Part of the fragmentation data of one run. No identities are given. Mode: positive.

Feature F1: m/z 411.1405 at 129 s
	217.0434,1000
	195.0589,562
	241.0537,516
	232.0483,360
	204.0355,232
	235.0567,196
	166.0122,162
	218.0479,145
	287.0482,131
	175.0185,126
	194.0506,114
	153.0075,108
	138.0284,98
	98.9298,94

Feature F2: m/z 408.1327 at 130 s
	241.0540,1000
	232.0480,688
	195.0589,489
	217.0437,467
	320.0914,440
	223.0417,103
	204.0354,98
	235.0560,94
	196.0620,60
	287.0476,56
	210.0504,53
	242.0554,45
	194.0504,44
	138.0284,36

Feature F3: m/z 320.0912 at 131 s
	318.1215,1000
	195.0594,867
	241.0525,334
	232.0463,229
	318.0861,205
	143.9991,197
	300.1064,167
	95.9988,165
	138.0280,163
	269.0353,137
	313.0822,135
	302.0898,134
	149.0453,134
	302.1198,129

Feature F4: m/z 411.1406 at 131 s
	217.0435,1000
	195.0585,886
	241.0541,577
	232.0479,460
	204.0351,277
	235.0555,219
	166.0129,197
	175.0186,148
	218.0472,147
	287.0478,146
	194.0512,136
	138.0282,131
	153.0068,125
	98.9305,124

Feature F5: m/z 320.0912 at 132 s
	318.1191,1000
	195.0591,729
	318.1518,653
	241.0532,460
	318.0811,365
	138.0302,225
	95.9981,203
	232.0474,180
	300.1076,168
	204.0371,167
	196.0625,165
	277.0520,158
	302.0844,144
	166.0081,134

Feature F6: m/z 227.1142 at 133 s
	149.0711,1000
	163.0900,846
	137.0689,758
	191.0890,613
	136.0624,437
	161.0730,372
	227.1153,338
	148.0638,248
	135.0501,166
	147.0559,165
	122.0411,153
	209.0972,142
	179.0859,139
	150.0760,132

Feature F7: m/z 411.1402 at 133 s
	195.0585,1000
	217.0437,391
	241.0540,352
	232.0482,342
	204.0347,186
	166.0123,145
	196.0629,120
	175.0194,118
	138.0280,115
	153.0071,113
	329.0605,111
	311.0503,106
	287.0474,102
	144.0009,97

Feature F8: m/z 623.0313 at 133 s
	623.0320,1000
	540.0027,814
	477.9839,315
	558.0125,283
	475.9860,167
	195.0585,160
	393.9597,151
	455.9803,147
	415.9640,128
	541.0067,102
	413.9676,95
	331.9386,94
	457.9751,51
	289.9259,50

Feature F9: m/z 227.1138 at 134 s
	149.0714,1000
	137.0690,875
	163.0895,731
	136.0613,473
	191.0887,443
	161.0729,380
	227.1140,293
	134.0453,195
	148.0639,185
	147.0550,155
	135.0513,138
	121.0354,130
	165.0709,128
	153.1030,124

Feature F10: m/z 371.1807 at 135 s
	147.0078,1000
	195.0587,871
	177.0231,747
	144.9914,457
	197.0992,383
	163.0040,212
	147.0405,193
	208.0699,154
	90.0070,153
	129.0257,144
	138.0271,141
	86.0487,122
	149.0238,115
	196.0620,102

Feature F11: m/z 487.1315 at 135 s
	195.0584,1000
	196.0612,247
	163.0051,138
	98.9300,58
	138.0297,52
	329.0622,48
	311.0497,42
	164.0104,31
	484.1962,26
	273.0090,24
	485.2167,24
	116.9453,22
	485.1911,21
	197.1012,21

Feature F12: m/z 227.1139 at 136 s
	149.0712,1000
	163.0896,721
	137.0705,701
	136.0622,442
	191.0877,425
	161.0732,370
	215.0670,346
	227.1131,340
	148.0617,299
	215.0346,207
	122.0443,203
	165.0685,197
	86.0119,183
	135.0524,179

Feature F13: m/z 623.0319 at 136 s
	623.0329,1000
	540.0024,782
	477.9828,308
	558.0143,286
	455.9810,152
	475.9877,151
	393.9613,145
	195.0590,144
	413.9660,105
	331.9395,88
	541.0077,84
	415.9634,73
	351.9461,56
	163.0057,54

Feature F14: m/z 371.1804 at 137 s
	195.0588,1000
	147.0078,762
	177.0238,625
	197.0988,354
	144.9913,298
	147.0412,197
	86.0481,169
	196.0618,146
	208.0701,114
	138.0284,108
	163.0044,107
	83.9954,101
	129.0269,101
	90.0070,97

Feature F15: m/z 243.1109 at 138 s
	214.0605,1000
	83.9957,919
	86.0478,764
	229.0851,590
	186.0643,321
	98.9299,291
	108.0021,229
	116.9441,199
	132.0636,156
	158.0618,143
	202.0592,138
	143.9993,115
	123.0043,105
	197.0966,104

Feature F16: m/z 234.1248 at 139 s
	232.0718,1000
	232.1093,546
	234.1260,516
	122.0200,451
	148.0416,440
	161.0481,367
	160.0423,340
	216.0379,327
	190.0575,301
	95.9988,296
	186.0620,288
	120.0394,273
	188.0421,272
	108.0007,265

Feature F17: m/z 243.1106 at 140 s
	214.0603,1000
	83.9955,986
	86.0477,953
	229.0847,673
	98.9302,645
	186.0607,397
	116.9460,335
	132.0617,244
	158.0604,177
	215.0650,172
	134.9579,172
	187.0652,166
	125.0033,139
	123.0039,137

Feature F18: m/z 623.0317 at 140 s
	623.0316,1000
	540.0018,875
	477.9839,382
	558.0137,339
	195.0593,221
	475.9855,205
	393.9595,174
	455.9796,171
	541.0042,111
	415.9621,109
	413.9663,99
	457.9746,80
	331.9376,72
	289.9245,63

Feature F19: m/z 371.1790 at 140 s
	195.0586,1000
	147.0078,583
	197.1006,248
	138.0296,136
	86.0487,111
	147.0408,104
	177.0251,100
	196.0636,90
	90.0065,82
	83.9957,78
	208.0689,70
	163.0063,64
	129.0265,60
	225.0974,59

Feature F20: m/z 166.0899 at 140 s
	164.0370,1000
	95.9981,584
	136.0379,325
	146.0242,308
	148.0397,307
	126.9862,306
	120.0039,284
	166.0899,279
	123.0268,278
	123.0509,248
	149.0105,197
	134.0200,194
	149.0708,188
	108.0013,166

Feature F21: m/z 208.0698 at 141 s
	208.0705,1000
	122.0194,978
	162.0579,306
	147.0325,200
	134.0210,187
	152.0340,186
	146.0235,171
	160.0419,145
	151.0280,133
	150.0577,127
	206.0896,125
	164.0739,115
	133.0138,114
	148.0387,113

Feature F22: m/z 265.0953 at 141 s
	207.0375,1000
	163.0050,924
	120.0399,412
	160.0420,409
	135.0522,334
	162.0584,324
	127.0458,323
	151.0515,288
	148.0400,279
	195.0573,271
	95.9995,269
	263.1200,260
	176.0396,246
	136.0385,245

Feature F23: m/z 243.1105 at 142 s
	86.0481,1000
	83.9951,930
	214.0600,819
	229.0842,758
	186.0614,688
	98.9298,611
	187.0683,263
	116.9441,254
	144.0427,194
	172.0440,192
	123.0030,190
	107.0279,189
	132.0638,188
	228.0813,170

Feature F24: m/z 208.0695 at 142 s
	122.0194,1000
	208.0696,849
	162.0579,258
	147.0318,175
	146.0234,139
	134.0212,133
	151.0273,114
	160.0417,112
	152.0349,104
	123.0251,93
	206.0901,66
	190.0557,65
	133.0133,58
	148.0393,56

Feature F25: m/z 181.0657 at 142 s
	135.0535,1000
	109.0326,122
	107.0164,104
	108.0254,93
	125.0309,79
	121.0364,78
	136.0576,77
	163.0534,65
	122.0427,62
	98.9291,52
	94.0181,42
	120.0257,42
	111.0139,30
	95.0166,29

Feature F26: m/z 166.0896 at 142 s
	164.0371,1000
	120.0033,529
	95.9979,503
	126.9858,419
	146.0234,384
	136.0378,294
	121.0109,252
	122.0194,238
	149.0122,203
	117.0159,188
	123.9985,181
	134.0223,180
	166.0904,163
	94.0178,156

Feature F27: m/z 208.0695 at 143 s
	122.0194,1000
	208.0699,874
	162.0579,278
	147.0316,215
	146.0247,203
	152.0348,175
	134.0219,173
	151.0270,151
	123.0260,129
	160.0418,108
	148.0412,88
	150.0548,84
	149.0116,79
	190.0577,74

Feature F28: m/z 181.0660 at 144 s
	135.0538,1000
	136.0572,134
	121.0343,129
	122.0436,115
	108.0240,93
	107.0177,88
	133.0393,68
	163.0533,67
	125.0296,60
	123.0249,52
	181.0682,50
	109.0287,49
	122.0190,47
	111.0074,46

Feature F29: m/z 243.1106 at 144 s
	214.0597,1000
	229.0856,737
	98.9296,614
	83.9944,545
	86.0472,539
	136.0374,468
	186.0606,435
	120.0391,404
	116.9440,334
	158.0633,257
	164.0359,238
	215.0634,221
	200.0796,210
	137.0205,202

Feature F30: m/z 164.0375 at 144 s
	134.0210,1000
	164.0371,895
	146.0242,680
	136.0380,441
	162.0203,378
	95.9975,322
	126.9861,281
	149.0119,229
	148.0406,229
	122.0203,190
	108.0004,188
	147.0317,185
	133.0133,183
	122.0441,178

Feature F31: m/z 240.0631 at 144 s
	123.9997,1000
	98.9300,811
	116.9450,342
	80.9841,333
	147.0543,233
	109.0091,232
	238.0800,232
	161.0722,197
	164.0373,197
	214.0609,193
	163.0069,191
	107.0298,188
	122.0191,177
	152.0345,171

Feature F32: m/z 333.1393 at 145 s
	120.0394,1000
	163.0061,499
	195.0584,430
	331.1536,253
	231.0886,248
	149.0236,245
	331.1202,212
	195.0853,144
	194.0902,132
	242.0932,128
	166.0544,127
	138.0287,114
	181.0209,111
	83.9953,108

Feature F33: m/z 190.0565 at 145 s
	188.0770,1000
	144.0440,787
	190.0564,428
	146.0244,349
	147.0310,327
	107.0294,325
	133.0131,317
	165.0214,263
	108.0013,236
	148.0389,165
	162.0568,157
	95.0032,152
	122.0185,150
	145.0488,141

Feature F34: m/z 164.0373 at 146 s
	164.0369,1000
	134.0220,893
	146.0245,646
	136.0374,604
	122.0429,332
	162.0208,304
	120.0026,258
	91.0061,249
	162.0585,245
	106.0212,229
	122.0194,225
	121.0360,223
	147.0299,214
	95.9981,211

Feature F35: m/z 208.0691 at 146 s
	122.0193,1000
	208.0703,812
	162.0566,557
	121.0350,407
	146.0242,384
	150.0549,357
	134.0213,313
	136.0383,309
	147.0556,267
	148.0385,253
	165.0808,221
	94.0179,207
	91.0058,204
	147.0321,201

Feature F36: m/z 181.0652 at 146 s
	135.0531,1000
	136.0608,276
	122.0441,211
	121.0340,203
	181.0677,155
	108.0244,142
	107.0167,102
	110.0165,102
	125.0314,78
	163.0561,70
	135.0246,70
	91.0079,68
	94.0187,60
	109.0306,56

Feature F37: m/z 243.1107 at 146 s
	86.0480,1000
	214.0588,871
	98.9302,807
	229.0846,627
	200.0779,363
	186.0601,343
	83.9963,320
	116.9441,266
	187.0664,240
	136.0365,235
	107.9998,233
	184.0425,203
	241.0749,201
	226.0599,200

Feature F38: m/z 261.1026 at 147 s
	120.0398,1000
	98.9301,617
	116.9441,300
	170.0362,267
	187.0928,230
	150.0546,208
	259.1227,208
	148.0398,205
	259.0920,194
	170.0645,161
	216.0766,161
	215.0921,155
	202.0562,146
	160.0799,139

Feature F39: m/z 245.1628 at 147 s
	86.0482,1000
	214.0595,363
	83.9955,170
	186.0604,169
	229.0850,164
	108.0010,160
	160.0404,134
	243.0944,117
	231.0652,117
	187.0663,111
	200.0780,109
	120.0390,103
	132.0619,96
	201.0798,88

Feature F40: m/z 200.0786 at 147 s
	105.0258,1000
	98.9296,274
	200.0797,137
	116.9444,130
	79.0042,112
	103.0094,105
	106.0289,74
	134.9591,59
	183.0381,44
	108.0007,33
	185.0412,32
	157.0396,32
	80.9841,31
	95.9985,25

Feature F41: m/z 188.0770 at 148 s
	188.0774,1000
	144.0441,558
	107.0288,182
	145.0482,127
	146.0239,102
	160.0412,96
	172.0419,91
	95.0021,78
	147.0314,73
	158.0620,69
	173.0501,67
	133.0132,65
	162.0580,65
	107.9998,57

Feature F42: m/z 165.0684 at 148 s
	121.0353,1000
	122.0430,943
	108.0245,250
	165.0703,183
	163.0887,145
	107.0172,142
	147.0557,128
	132.0289,128
	94.0195,91
	126.0009,90
	95.9979,90
	148.0395,87
	122.0200,78
	123.0495,71

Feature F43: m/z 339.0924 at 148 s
	147.0080,1000
	119.0078,205
	163.0059,112
	148.0111,99
	91.0076,25
	165.0222,24
	123.0044,24
	337.1383,24
	135.0062,23
	130.0253,23
	95.9976,23
	195.0569,22
	176.0402,22
	268.0410,22

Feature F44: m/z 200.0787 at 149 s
	105.0254,1000
	103.0096,151
	98.9301,111
	200.0795,108
	79.0045,82
	106.0290,66
	116.9450,53
	172.0436,25
	159.0351,21

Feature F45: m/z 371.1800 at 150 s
	163.0052,1000
	177.0231,825
	144.9917,481
	197.1002,248
	86.0479,219
	132.0632,210
	135.0060,160
	195.0585,151
	183.0462,140
	155.0469,139
	143.0808,120
	116.9924,116
	164.0100,105
	189.0940,104

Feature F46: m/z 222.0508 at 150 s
	148.0399,1000
	176.0393,789
	133.0138,598
	134.0202,247
	158.0255,195
	122.0193,154
	146.0232,124
	148.0033,112
	149.0435,93
	120.0395,82
	177.0435,81
	144.0440,65
	120.0026,62
	147.0301,59

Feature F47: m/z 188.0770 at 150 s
	188.0772,1000
	144.0442,688
	107.0295,163
	160.0418,126
	161.0490,120
	145.0489,116
	95.0027,103
	172.0432,95
	146.0236,90
	94.0185,86
	122.0197,81
	132.0423,73
	131.0339,64
	147.0316,61

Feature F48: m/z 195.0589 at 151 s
	138.0285,1000
	195.0588,303
	110.0282,212
	123.0024,130
	83.0112,57
	139.0312,53
	108.9963,34
	147.0557,24

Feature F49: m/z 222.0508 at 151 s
	148.0398,1000
	176.0385,620
	133.0139,590
	134.0215,258
	158.0262,207
	122.0187,157
	148.0042,148
	146.0239,125
	149.0427,87
	144.0443,80
	177.0424,69
	160.0419,69
	130.0252,66
	108.0014,61

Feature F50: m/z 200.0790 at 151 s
	105.0259,1000
	103.0101,240
	98.9301,199
	200.0787,164
	79.0042,151
	116.9450,125
	106.0293,90
	187.0677,81
	134.9579,63
	184.0434,50
	158.0618,49
	172.0441,39
	174.0560,38
	160.0430,37

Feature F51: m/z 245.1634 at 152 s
	86.0480,1000
	83.9953,821
	108.0010,555
	214.0598,349
	122.0201,305
	243.0951,277
	229.0478,267
	136.0373,260
	186.0618,218
	187.0686,192
	188.0417,186
	230.0565,182
	228.0760,176
	132.0624,175

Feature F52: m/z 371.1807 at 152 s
	177.0234,1000
	144.9920,557
	116.9914,113
	178.0272,99
	149.0253,89
	163.0059,72
	197.0996,58
	132.0634,53
	145.9965,51
	195.0598,44
	183.0473,40
	155.0472,30
	86.0479,30
	176.0397,28

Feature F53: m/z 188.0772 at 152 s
	188.0773,1000
	144.0441,587
	107.0288,189
	145.0495,169
	132.0421,110
	161.0499,105
	122.0187,96
	147.0312,96
	172.0434,95
	160.0411,94
	173.0505,83
	94.0185,79
	162.0584,78
	133.0131,76

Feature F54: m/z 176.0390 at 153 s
	80.9836,1000
	133.0138,353
	176.0388,295
	148.0402,273
	174.0597,263
	134.0213,229
	88.9912,211
	161.0748,203
	133.0376,180
	116.9911,178
	132.0417,177
	160.0425,171
	159.0567,169
	145.0429,159

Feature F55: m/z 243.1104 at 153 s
	86.0479,1000
	83.9957,900
	151.0273,526
	98.9301,523
	214.0600,466
	229.0484,437
	116.9446,365
	229.0866,349
	108.0010,339
	177.0224,304
	184.0448,295
	200.0789,289
	144.9922,275
	186.0624,273

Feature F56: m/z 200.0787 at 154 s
	105.0256,1000
	98.9298,288
	200.0793,224
	103.0103,165
	187.0682,162
	116.9449,140
	79.0035,107
	106.0297,74
	185.0501,72
	134.9583,68
	198.0621,68
	174.0575,67
	172.0426,62
	104.9999,51

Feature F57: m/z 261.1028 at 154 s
	98.9296,1000
	120.0397,864
	116.9437,737
	259.1243,675
	216.0748,486
	261.1063,473
	170.0351,449
	108.0012,438
	136.0370,380
	259.0930,373
	186.0617,342
	187.0680,340
	150.0565,337
	202.0576,307

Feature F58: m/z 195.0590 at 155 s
	138.0286,1000
	195.0592,295
	110.0284,249
	123.0025,129
	139.0318,62
	83.0115,62
	108.9967,30

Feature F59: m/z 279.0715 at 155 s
	124.0465,1000
	108.0011,619
	204.0161,584
	155.9769,473
	120.0398,342
	221.0565,256
	92.0023,213
	213.0874,209
	186.0038,189
	177.0231,165
	279.0719,131
	204.0744,128
	122.0301,103
	144.9929,98

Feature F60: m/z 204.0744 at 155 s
	204.0746,1000
	160.0419,545
	202.0946,509
	122.0195,455
	147.0313,357
	136.0377,349
	161.0485,329
	186.0617,317
	187.0686,266
	132.0419,250
	148.0390,246
	202.0588,234
	120.0396,231
	146.0242,223

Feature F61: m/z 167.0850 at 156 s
	141.0200,1000
	149.0718,312
	142.0278,304
	121.0349,287
	133.0381,248
	115.0126,209
	134.0458,177
	122.0426,163
	123.0510,94
	108.0255,92
	132.0288,88
	107.0174,76
	108.9853,72
	120.0410,65

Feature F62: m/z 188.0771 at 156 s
	188.0778,1000
	144.0445,612
	107.0289,289
	147.0316,142
	162.0571,140
	161.0488,122
	145.0508,122
	160.0425,115
	95.0030,95
	130.0254,92
	146.0238,91
	133.0130,89
	173.0521,85
	172.0434,82

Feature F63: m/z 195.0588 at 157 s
	138.0286,1000
	195.0589,305
	110.0279,229
	123.0022,123
	83.0110,62
	139.0314,56
	108.9970,37
	193.0200,30

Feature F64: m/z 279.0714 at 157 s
	124.0465,1000
	108.0010,624
	204.0162,525
	155.9767,416
	186.0033,200
	213.0871,196
	92.0025,185
	279.0713,133
	120.0395,97
	122.0303,79
	125.0499,72
	221.0553,57
	95.0140,48
	109.0042,41

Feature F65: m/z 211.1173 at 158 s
	154.0385,1000
	211.1178,452
	138.0895,411
	70.0125,311
	183.1185,282
	98.0143,215
	86.0483,210
	153.0302,134
	114.0480,123
	155.1189,117
	121.0426,100
	155.0422,99
	120.0388,82
	161.0744,82

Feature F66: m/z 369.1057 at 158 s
	177.0233,1000
	144.9918,521
	178.0269,119
	116.9914,93
	149.0239,88
	145.9955,55

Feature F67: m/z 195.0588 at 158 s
	138.0285,1000
	195.0586,294
	110.0282,238
	193.0204,154
	123.0022,134
	83.0110,61
	139.0316,59
	108.9963,34
	91.0067,25

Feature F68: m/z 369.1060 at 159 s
	177.0234,1000
	144.9920,523
	178.0267,123
	149.0241,83
	116.9918,83
	145.9952,58

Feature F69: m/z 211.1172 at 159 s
	154.0384,1000
	211.1169,784
	137.0693,536
	138.0900,512
	70.0123,505
	136.0620,425
	114.0490,264
	98.0146,235
	183.1192,225
	121.0399,223
	166.0893,217
	149.0702,209
	193.1040,171
	160.0664,162

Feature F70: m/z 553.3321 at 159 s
	244.1062,1000
	177.0229,347
	211.1171,272
	147.0401,241
	245.1089,182
	553.3279,143
	183.1194,140
	229.1033,121
	163.0062,105
	170.0854,97
	195.0585,90
	551.3250,74
	551.2637,72
	212.1202,67

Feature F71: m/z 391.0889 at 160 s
	177.0225,1000
	195.0582,972
	391.0885,598
	144.9917,518
	389.1622,449
	211.1151,397
	215.0265,350
	163.0066,338
	136.0383,271
	120.0416,251
	388.1613,246
	199.0085,214
	137.0217,209
	80.9831,190

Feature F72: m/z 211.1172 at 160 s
	211.1175,1000
	70.0126,686
	154.0387,650
	138.0899,580
	114.0490,556
	137.0692,325
	183.1183,265
	136.0615,203
	71.9923,165
	166.0894,148
	98.0144,144
	175.0913,112
	194.0880,112
	121.0362,111

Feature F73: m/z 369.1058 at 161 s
	177.0232,1000
	144.9920,534
	178.0261,119
	116.9919,102
	149.0244,79
	145.9956,64
	163.0053,45
	345.1193,32
	98.9298,22
	195.0575,22
	327.1077,21

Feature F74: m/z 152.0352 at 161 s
	134.0215,1000
	133.0133,858
	106.0212,523
	95.9983,277
	117.0155,257
	79.0034,249
	152.0354,186
	116.0069,111
	104.0058,92
	122.0185,92
	135.0258,89
	105.0120,84
	109.0094,73
	91.0063,66

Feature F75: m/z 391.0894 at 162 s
	195.0593,1000
	211.1177,874
	163.0054,402
	140.0326,346
	389.1622,344
	120.0393,338
	177.0254,308
	136.0371,302
	178.0556,260
	389.2018,260
	152.0373,226
	144.9920,210
	249.1026,205
	110.0270,188

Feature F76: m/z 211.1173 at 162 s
	211.1173,1000
	70.0123,872
	154.0382,765
	138.0899,686
	114.0491,683
	183.1184,297
	71.9925,215
	98.0147,198
	166.0895,158
	167.0368,143
	153.0295,110
	137.0695,96
	194.0898,88
	127.0470,88

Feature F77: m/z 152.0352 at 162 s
	134.0214,1000
	133.0137,917
	106.0212,672
	95.9984,334
	79.0040,257
	117.0156,239
	152.0354,168
	122.0191,126
	135.0249,115
	116.0072,113
	104.9995,99
	91.0075,78
	111.9973,77
	108.0008,69

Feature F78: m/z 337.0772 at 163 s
	163.0052,1000
	135.0057,185
	144.9920,130
	164.0090,90
	116.9922,65
	152.0346,44
	335.1362,35
	337.0786,32
	107.0051,29
	186.0610,24
	88.9916,23
	204.0762,23
	211.1208,21
	110.0257,20

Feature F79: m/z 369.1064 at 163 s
	177.0232,1000
	163.0055,670
	144.9921,518
	178.0266,145
	116.9912,116
	149.0231,110
	135.0054,89
	164.0091,79
	145.9951,59
	367.1505,42
	195.0590,38
	367.1216,33
	88.9908,31
	188.0407,30

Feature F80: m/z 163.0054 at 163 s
	107.0292,1000
	134.0212,689
	88.9902,510
	120.0390,441
	133.0141,390
	106.0214,353
	161.0390,344
	147.0306,267
	121.0355,264
	109.0087,249
	145.0399,229
	104.0056,226
	146.0500,214
	117.0166,211

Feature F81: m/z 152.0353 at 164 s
	134.0212,1000
	133.0134,787
	106.0212,548
	95.9983,309
	117.0153,258
	79.0040,234
	152.0354,187
	122.0184,166
	110.0182,141
	109.0091,132
	105.0114,124
	135.0268,87
	80.9851,80
	107.0266,79

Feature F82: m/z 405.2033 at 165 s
	136.0379,1000
	195.0587,703
	247.0857,688
	211.1169,574
	86.0482,460
	120.0392,238
	193.0209,217
	403.1554,161
	248.0900,120
	196.0641,106
	202.0589,94
	153.0308,90
	138.0279,86
	137.0424,84

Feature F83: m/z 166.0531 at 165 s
	107.0287,1000
	120.0384,862
	122.0197,787
	164.1105,677
	109.0083,560
	106.0202,377
	148.0404,373
	121.0347,369
	164.0377,351
	92.0027,320
	166.0525,304
	150.0536,288
	80.0003,274
	108.0008,265

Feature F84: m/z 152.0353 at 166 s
	134.0215,1000
	133.0142,620
	106.0211,429
	152.0348,306
	117.0164,267
	95.9986,211
	79.0038,208
	110.0158,170
	82.9628,154
	79.9998,121
	123.0268,114
	122.0194,91
	108.0013,89
	109.0086,88

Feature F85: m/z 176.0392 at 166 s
	176.0397,1000
	148.0396,550
	133.0145,473
	146.0241,429
	147.0307,328
	130.0258,253
	134.0193,252
	174.0592,232
	131.0320,203
	108.0017,194
	160.0421,187
	160.0652,183
	159.0585,182
	145.0395,168

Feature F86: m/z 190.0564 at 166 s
	147.0319,1000
	190.0577,400
	148.0389,343
	144.0448,271
	188.0765,268
	146.0235,235
	118.0231,221
	162.0582,214
	108.0004,184
	122.0191,181
	188.0406,174
	172.0440,133
	125.0063,107
	145.0415,102

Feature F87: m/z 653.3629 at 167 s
	341.1682,1000
	369.1653,791
	172.0765,544
	173.0602,412
	323.1538,344
	163.0055,299
	351.1524,228
	195.0586,219
	482.2562,214
	651.2784,205
	342.1712,196
	454.2598,176
	651.3386,157
	650.2349,152

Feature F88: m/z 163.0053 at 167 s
	134.0215,1000
	107.0288,761
	133.0132,639
	146.0250,504
	118.0233,497
	122.0192,438
	121.0371,437
	148.0398,412
	120.0394,406
	147.0315,398
	106.0207,375
	161.0401,362
	79.9993,355
	146.0471,339

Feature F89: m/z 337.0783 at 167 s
	163.0048,1000
	95.9989,256
	135.0056,255
	144.9915,210
	335.1386,187
	146.0236,165
	120.0396,159
	164.0083,152
	195.0577,148
	176.0391,145
	202.0701,127
	321.1102,124
	137.0222,121
	190.0556,116

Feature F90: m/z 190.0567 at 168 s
	190.0571,1000
	108.0008,591
	146.0239,447
	147.0310,374
	95.0027,297
	148.0398,293
	133.0135,271
	188.0408,155
	109.0080,133
	144.0430,130
	188.0773,110
	118.0228,102
	160.0418,100
	162.0569,96

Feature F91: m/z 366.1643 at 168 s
	136.0239,1000
	148.0257,467
	204.0967,457
	163.0059,156
	366.1631,110
	137.0254,85
	205.1001,79
	364.1637,71
	195.0593,50
	149.0277,45
	177.0236,31
	135.0043,29
	144.9914,26
	126.0158,25

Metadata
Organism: Pseudomonas fluorescens
Mass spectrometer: impact HD
Material: ground coffee culture extract
Extract: 50% methanol in water
Time: day 7
Project: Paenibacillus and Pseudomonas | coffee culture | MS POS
